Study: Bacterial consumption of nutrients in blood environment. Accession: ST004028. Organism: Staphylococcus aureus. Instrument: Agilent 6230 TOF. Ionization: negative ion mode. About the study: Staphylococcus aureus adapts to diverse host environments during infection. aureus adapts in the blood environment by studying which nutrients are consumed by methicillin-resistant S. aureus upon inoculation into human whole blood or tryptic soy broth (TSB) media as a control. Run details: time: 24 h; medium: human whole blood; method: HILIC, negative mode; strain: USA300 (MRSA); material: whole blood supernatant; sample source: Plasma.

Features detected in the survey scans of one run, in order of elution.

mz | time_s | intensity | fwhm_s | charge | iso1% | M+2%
190.930 | 984 | 7.5e3 | 10 | - | - | -
528.838 | 984 | 6.7e3 | 36 | - | - | -
454.852 | 984 | 6.7e3 | 16 | 1 | 41 | -
284.948 | 985 | 7.0e3 | 9 | - | - | -
422.858 | 985 | 7.0e3 | 31 | - | - | -
281.005 | 986 | 1.5e4 | 601 | - | - | -
1021.645 | 986 | 1.1e4 | 10 | - | - | -
306.927 | 986 | 8.4e3 | 39 | - | - | -
448.860 | 986 | 7.1e3 | 69 | - | - | -
290.937 | 987 | 1.2e4 | 15 | - | - | -
354.922 | 987 | 9.0e3 | 9 | - | - | -
252.935 | 987 | 8.0e3 | 24 | - | - | -
360.889 | 988 | 7.3e3 | 15 | - | - | -
196.947 | 990 | 1.5e4 | 72 | - | - | -
294.901 | 990 | 1.0e4 | 22 | - | - | -
294.946 | 990 | 9.5e3 | 51 | - | - | -
308.923 | 990 | 8.1e3 | 24 | - | - | -
195.937 | 990 | 7.3e3 | 24 | - | - | -
460.861 | 990 | 6.8e3 | 23 | - | - | -
358.907 | 991 | 7.2e3 | 22 | - | - | -
466.873 | 991 | 7.1e3 | 8 | - | - | -
446.874 | 991 | 7.1e3 | 25 | - | - | -
352.919 | 992 | 8.5e3 | 5 | - | - | -
289.937 | 992 | 8.4e3 | 18 | - | - | -
514.843 | 992 | 6.3e3 | 31 | - | - | -
148.953 | 993 | 7.9e3 | 5 | - | - | -
436.874 | 994 | 7.5e3 | 53 | - | - | -
473.893 | 994 | 6.5e3 | 30 | - | - | -
468.867 | 994 | 5.9e3 | 33 | - | - | -
206.960 | 995 | 6.9e3 | 25 | - | - | -
237.950 | 995 | 5.9e3 | 49 | - | - | -
505.881 | 996 | 7.2e3 | 67 | - | - | -
360.894 | 996 | 6.9e3 | 10 | - | - | -
175.964 | 996 | 6.0e3 | 32 | - | - | -
137.007 | 997 | 7.5e3 | 73 | - | - | -
368.900 | 998 | 1.2e4 | 98 | - | - | -
306.926 | 998 | 8.2e3 | 60 | - | - | -
522.831 | 999 | 8.1e3 | 52 | - | - | -
252.930 | 999 | 7.1e3 | 10 | - | - | -
322.921 | 1000 | 8.3e3 | 193 | - | - | -
